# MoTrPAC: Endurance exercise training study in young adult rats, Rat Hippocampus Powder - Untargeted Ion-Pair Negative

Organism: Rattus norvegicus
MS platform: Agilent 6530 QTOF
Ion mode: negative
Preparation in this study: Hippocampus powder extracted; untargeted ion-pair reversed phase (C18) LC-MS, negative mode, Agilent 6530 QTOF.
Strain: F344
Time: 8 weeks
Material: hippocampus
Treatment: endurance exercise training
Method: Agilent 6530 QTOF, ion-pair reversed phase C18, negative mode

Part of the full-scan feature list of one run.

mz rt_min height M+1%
826.047 13.85 1.5e3 -
725.033 13.85 1.4e3 -
796.046 13.85 1.4e3 -
764.035 13.85 1.3e3 -
807.048 13.85 1.2e3 -
706.033 13.85 1.2e3 -
864.058 13.85 1.0e3 -
937.061 13.85 9.6e2 -
1123.004 13.86 1.8e3 -
738.047 13.86 1.4e3 -
916.074 13.86 1.4e3 -
704.029 13.86 1.2e3 -
902.076 13.86 1.1e3 -
629.015 13.86 1.1e3 -
866.067 13.86 1.1e3 -
909.065 13.86 9.0e2 -
656.831 13.88 3.5e3 -
783.054 13.88 1.6e3 -
852.059 13.88 1.4e3 -
707.035 13.88 1.3e3 -
845.050 13.88 1.3e3 -
985.012 13.88 1.2e3 -
551.327 13.88 1.0e3 -
993.046 13.88 9.5e2 -
953.045 13.90 2.3e3 -
871.063 13.90 1.2e3 82
760.050 13.90 1.0e3 -
367.213 13.91 3.7e3 -
816.054 13.91 1.3e3 -
880.067 13.91 1.2e3 -
739.030 13.91 1.2e3 -
1115.040 13.91 1.0e3 -
846.077 13.91 9.7e2 -
473.220 13.93 1.9e3 -
822.048 13.93 1.4e3 -
426.260 13.93 1.2e3 -
888.050 13.93 1.2e3 -
892.059 13.93 1.1e3 -
901.044 13.93 1.0e3 -
728.038 13.93 1.0e3 -
693.029 13.93 1.0e3 -
917.061 13.93 1.0e3 -
1123.023 13.95 1.7e3 -
1193.075 13.95 1.3e3 -
876.069 13.95 1.1e3 -
898.069 13.95 1.0e3 -
1001.061 13.95 9.1e2 -
661.008 13.96 1.4e3 -
775.030 13.96 1.2e3 -
815.037 13.96 1.1e3 -
768.055 13.96 1.1e3 -
780.048 13.96 1.0e3 -
884.047 13.96 1.0e3 -
720.033 13.96 9.6e2 -
941.059 13.96 9.4e2 -
411.250 13.98 2.7e3 -
1151.062 13.98 1.5e3 -
1153.069 13.98 1.4e3 -
773.054 13.98 1.2e3 -
639.003 13.98 1.0e3 -
713.035 13.98 9.5e2 -
834.058 14.00 1.7e3 47
1103.053 14.00 1.4e3 -
496.311 14.00 1.3e3 -
401.338 14.00 1.3e3 -
820.051 14.00 1.2e3 -
886.063 14.00 1.2e3 -
1186.064 14.00 1.0e3 -
828.044 14.00 1.0e3 -
1013.045 14.00 9.8e2 -
904.055 14.00 9.5e2 -
947.057 14.00 9.1e2 -
803.035 14.00 8.9e2 -
1119.053 14.01 1.4e3 -
1085.064 14.01 1.3e3 -
1089.046 14.01 1.1e3 -
842.054 14.01 1.1e3 -
754.044 14.01 9.6e2 -
657.016 14.01 9.6e2 -
858.054 14.01 9.2e2 -
1166.694 14.03 3.6e3 -
1111.056 14.03 1.3e3 -
977.034 14.03 1.0e3 -
1144.067 14.03 9.8e2 -
1011.052 14.03 9.4e2 -
1193.060 14.05 2.1e3 -
1161.064 14.05 1.3e3 -
1043.046 14.05 1.3e3 71
1041.047 14.05 1.3e3 -
757.032 14.05 1.2e3 -
115.920 14.05 1.2e3 -
975.039 14.05 1.1e3 -
979.046 14.05 1.0e3 -
1113.056 14.06 1.8e3 -
1077.058 14.06 1.5e3 -
1083.051 14.06 1.4e3 -
1166.070 14.06 1.4e3 -
999.048 14.06 1.1e3 -
872.047 14.06 1.1e3 -
1102.056 14.06 1.0e3 -
1030.067 14.06 1.0e3 -
1110.075 14.06 9.9e2 -
595.996 14.06 9.3e2 -
1192.085 14.06 9.3e2 -
741.808 14.08 3.8e3 -
571.854 14.08 2.8e3 -
1167.047 14.08 1.8e3 -
1151.048 14.08 1.7e3 -
1175.047 14.08 1.6e3 -
1173.057 14.08 1.4e3 -
1037.050 14.08 1.3e3 -
1079.049 14.08 1.3e3 -
1029.039 14.08 1.2e3 -
554.005 14.08 1.2e3 -
1056.069 14.08 1.2e3 -
485.279 14.08 1.2e3 -
1019.048 14.08 1.0e3 -
1120.075 14.08 9.3e2 -
407.266 14.08 9.1e2 -
399.321 14.08 9.1e2 -
401.899 14.10 3.1e3 -
391.289 14.10 2.2e3 -
1131.050 14.10 2.2e3 -
1195.057 14.10 1.9e3 -
472.260 14.10 1.7e3 -
1187.064 14.10 1.7e3 -
1141.054 14.10 1.7e3 66
1191.059 14.10 1.6e3 79
1157.058 14.10 1.5e3 -
1037.028 14.10 1.5e3 -
1059.044 14.10 1.3e3 -
1124.068 14.10 1.3e3 -
954.048 14.10 1.2e3 -
1068.057 14.10 1.2e3 -
1090.067 14.10 1.2e3 -
1051.051 14.10 1.1e3 -
387.026 14.10 1.0e3 -
481.304 14.10 9.9e2 -
969.040 14.10 9.8e2 -
870.056 14.10 9.7e2 -
1004.048 14.10 9.0e2 -
948.059 14.10 9.0e2 -
1042.061 14.10 8.9e2 -
572.311 14.11 1.9e3 -
1117.052 14.11 1.9e3 57
1159.054 14.11 1.7e3 66
982.027 14.11 1.7e3 -
1093.050 14.11 1.6e3 -
1109.058 14.11 1.6e3 77
1115.059 14.11 1.5e3 76
1023.034 14.11 1.5e3 -
1125.053 14.11 1.4e3 -
1095.054 14.11 1.3e3 81
995.036 14.11 1.3e3 90
961.034 14.11 1.2e3 -
390.312 14.11 1.1e3 -
988.062 14.11 1.0e3 -
1058.058 14.11 9.8e2 -
967.037 14.11 9.4e2 -
1145.052 14.13 1.6e3 -
1099.045 14.13 1.6e3 -
1021.043 14.13 1.4e3 -
1130.049 14.13 1.3e3 -
1033.038 14.13 1.3e3 -
1011.033 14.13 1.2e3 -
513.991 14.13 1.1e3 -
1088.053 14.13 1.1e3 -
1015.055 14.13 1.1e3 -
919.028 14.13 1.1e3 -
899.038 14.13 1.1e3 -
962.058 14.13 1.0e3 -
1000.060 14.13 1.0e3 -
956.044 14.13 8.9e2 -
1103.045 14.15 1.6e3 -
1001.027 14.15 1.4e3 -
1082.058 14.15 1.4e3 -
989.038 14.15 1.4e3 -
1033.052 14.15 1.2e3 -
1196.062 14.16 1.7e3 -
1124.049 14.16 1.5e3 -
1013.020 14.16 1.1e3 -
1030.037 14.16 1.1e3 -
921.017 14.16 1.0e3 -
869.046 14.16 9.5e2 -
1002.055 14.16 9.2e2 -
960.033 14.16 9.1e2 -
1040.040 14.18 2.3e3 -
1177.062 14.18 2.3e3 -
1189.048 14.18 2.0e3 -
1155.025 14.18 1.9e3 -
1161.050 14.18 1.9e3 -
1163.027 14.18 1.8e3 -
1183.053 14.18 1.8e3 -
1066.047 14.18 1.6e3 -
1100.040 14.18 1.6e3 -
1085.016 14.18 1.5e3 -
985.011 14.18 1.5e3 -
1028.040 14.18 1.4e3 -
947.022 14.18 1.4e3 -
978.030 14.18 1.3e3 -
1174.059 14.18 1.2e3 -
1046.059 14.18 1.1e3 -
940.053 14.18 1.1e3 -
1187.043 14.20 2.3e3 -
1129.054 14.20 2.0e3 -
1121.050 14.20 1.9e3 -
468.285 14.20 1.7e3 -
544.279 14.20 1.6e3 -
1169.057 14.20 1.6e3 -
1015.035 14.20 1.6e3 -
1048.060 14.20 1.4e3 -
1176.063 14.20 1.4e3 -
1106.060 14.20 1.3e3 -
1072.049 14.20 1.2e3 -
494.332 14.20 1.2e3 -
1074.058 14.20 1.2e3 -
975.026 14.20 1.2e3 -
1070.051 14.20 1.1e3 -
1090.035 14.20 1.1e3 -
1024.039 14.20 1.0e3 -
1007.044 14.20 1.0e3 -
942.043 14.20 9.6e2 -
972.053 14.20 9.2e2 -
925.026 14.20 9.0e2 -
1123.003 14.21 2.1e3 -
1117.020 14.21 1.9e3 -
1153.025 14.21 1.9e3 -
1088.032 14.21 1.8e3 -
1089.011 14.21 1.8e3 -
1139.028 14.21 1.7e3 -
1033.020 14.21 1.4e3 -
958.010 14.21 1.3e3 -
1114.041 14.21 1.3e3 -
903.004 14.21 9.4e2 -
950.033 14.21 9.4e2 -
927.010 14.21 9.4e2 -
486.863 14.23 2.1e3 -
1125.036 14.23 2.1e3 -
1133.023 14.23 1.9e3 -
1102.037 14.23 1.9e3 -
391.279 14.23 1.8e3 -
496.303 14.23 1.8e3 -
1115.020 14.23 1.8e3 -
471.993 14.23 1.8e3 -
316.914 14.23 1.8e3 -
1179.037 14.23 1.8e3 -
1135.026 14.23 1.7e3 -
1104.036 14.23 1.7e3 -
1142.044 14.23 1.7e3 -
1091.023 14.23 1.7e3 -
972.030 14.23 1.7e3 -
1071.021 14.23 1.6e3 -
1083.027 14.23 1.6e3 -
1065.026 14.23 1.6e3 -
1120.045 14.23 1.5e3 -
231.938 14.23 1.5e3 -
717.396 14.23 1.5e3 -
987.013 14.23 1.3e3 -
1025.028 14.23 1.3e3 -
1076.043 14.23 1.2e3 -
1017.010 14.23 1.1e3 -
965.029 14.23 1.1e3 -
1006.026 14.23 1.0e3 -
936.041 14.23 1.0e3 -
974.025 14.23 1.0e3 -
471.264 14.25 3.9e3 -
1123.013 14.25 2.6e3 -
1038.026 14.25 2.3e3 -
1153.052 14.25 1.8e3 -
1133.047 14.25 1.7e3 -
1065.044 14.25 1.7e3 -
1136.044 14.25 1.7e3 -
1049.041 14.25 1.7e3 -
990.046 14.25 1.7e3 -
1053.028 14.25 1.6e3 -
1188.070 14.25 1.6e3 -
1198.073 14.25 1.6e3 -
1156.064 14.25 1.5e3 -
1087.040 14.25 1.5e3 -
970.044 14.25 1.5e3 -
1044.047 14.25 1.4e3 -
1080.047 14.25 1.4e3 -
1086.055 14.25 1.4e3 -
1045.036 14.25 1.3e3 -
1032.058 14.25 1.3e3 -
1116.043 14.25 1.3e3 -
1016.051 14.25 1.2e3 -
958.041 14.25 1.2e3 -
969.031 14.25 1.2e3 -
1031.049 14.25 1.1e3 -
1077.036 14.26 1.8e3 -
1093.023 14.26 1.8e3 -
1095.032 14.26 1.7e3 -
1014.039 14.26 1.4e3 -
997.034 14.26 1.2e3 -
912.042 14.26 1.2e3 -
966.035 14.26 1.2e3 -
1003.019 14.26 1.2e3 -
957.030 14.26 1.0e3 -
1197.031 14.28 2.2e3 69
1145.026 14.28 2.0e3 88
1141.029 14.28 1.7e3 -
1107.024 14.28 1.6e3 -
868.043 14.28 1.6e3 -
1149.021 14.28 1.5e3 -
1012.014 14.28 1.4e3 -
1047.019 14.28 1.4e3 -
954.022 14.28 1.4e3 -
112.984 14.28 1.3e3 -
1015.007 14.28 1.3e3 -
1058.036 14.28 1.2e3 -
1049.010 14.28 1.2e3 -
944.030 14.28 1.1e3 -
546.263 14.28 1.1e3 -
143.989 14.28 1.1e3 -
1040.021 14.30 2.6e3 -
434.276 14.30 2.1e3 -
472.251 14.30 2.1e3 -
1165.031 14.30 2.0e3 -
544.266 14.30 2.0e3 -
1196.045 14.30 1.8e3 -
1186.036 14.30 1.8e3 -
1195.026 14.30 1.8e3 -
1068.026 14.30 1.6e3 -
1050.042 14.30 1.5e3 -
1119.016 14.30 1.4e3 -
1031.014 14.30 1.4e3 -
999.009 14.30 1.3e3 89
979.011 14.30 1.2e3 -
940.014 14.30 1.2e3 -
542.301 14.30 1.1e3 -
898.015 14.30 9.8e2 -
967.004 14.30 9.8e2 -
949.012 14.30 9.2e2 -
541.376 14.30 9.0e2 -
826.764 14.31 4.0e3 -
1197.014 14.31 2.0e3 77
1092.029 14.31 2.0e3 -
1056.024 14.31 1.9e3 76
1079.019 14.31 1.9e3 -
327.188 14.31 1.9e3 -
1175.028 14.31 1.8e3 98
994.017 14.31 1.7e3 -
1078.017 14.31 1.6e3 -
1138.027 14.31 1.6e3 -
1122.019 14.31 1.6e3 -
1094.029 14.31 1.6e3 -
1018.024 14.31 1.5e3 -
553.993 14.31 1.4e3 -
969.007 14.31 1.2e3 -
974.014 14.31 1.1e3 -
656.813 14.33 3.0e3 -
401.887 14.33 2.7e3 -
1038.009 14.33 2.0e3 -
1130.024 14.33 1.9e3 88
1178.028 14.33 1.9e3 -
1041.008 14.33 1.9e3 91
1032.025 14.33 1.8e3 -
1097.017 14.33 1.7e3 102
1103.015 14.33 1.7e3 99
1142.022 14.33 1.7e3 98
1075.015 14.33 1.6e3 -
1082.023 14.33 1.5e3 81
988.026 14.33 1.5e3 -
1052.036 14.33 1.5e3 -
976.993 14.33 1.4e3 -
1007.017 14.33 1.2e3 -
390.301 14.33 9.2e2 -
571.838 14.35 2.8e3 -
1161.014 14.35 1.9e3 -
1160.028 14.35 1.8e3 -
494.318 14.35 1.7e3 -
1073.010 14.35 1.7e3 -
1188.033 14.35 1.7e3 -
1065.011 14.35 1.6e3 -
1030.009 14.35 1.5e3 -
868.033 14.35 1.5e3 -
994.996 14.35 1.4e3 -
1081.008 14.35 1.4e3 -
1055.007 14.35 1.4e3 -
948.011 14.35 1.4e3 -
923.989 14.35 1.3e3 -
964.014 14.35 1.2e3 -
932.005 14.35 1.2e3 -
587.317 14.35 1.2e3 -
958.000 14.35 1.1e3 -
554.282 14.35 9.4e2 -
907.994 14.35 9.3e2 -
809.577 14.36 2.2e3 -
1136.026 14.36 2.2e3 73
1048.024 14.36 2.0e3 -
1100.024 14.36 2.0e3 -
1078.031 14.36 1.9e3 -
1182.041 14.36 1.9e3 -
1191.017 14.36 1.9e3 -
1170.032 14.36 1.8e3 -
1126.030 14.36 1.8e3 -
1150.029 14.36 1.8e3 -
1106.030 14.36 1.7e3 -
1116.022 14.36 1.7e3 -
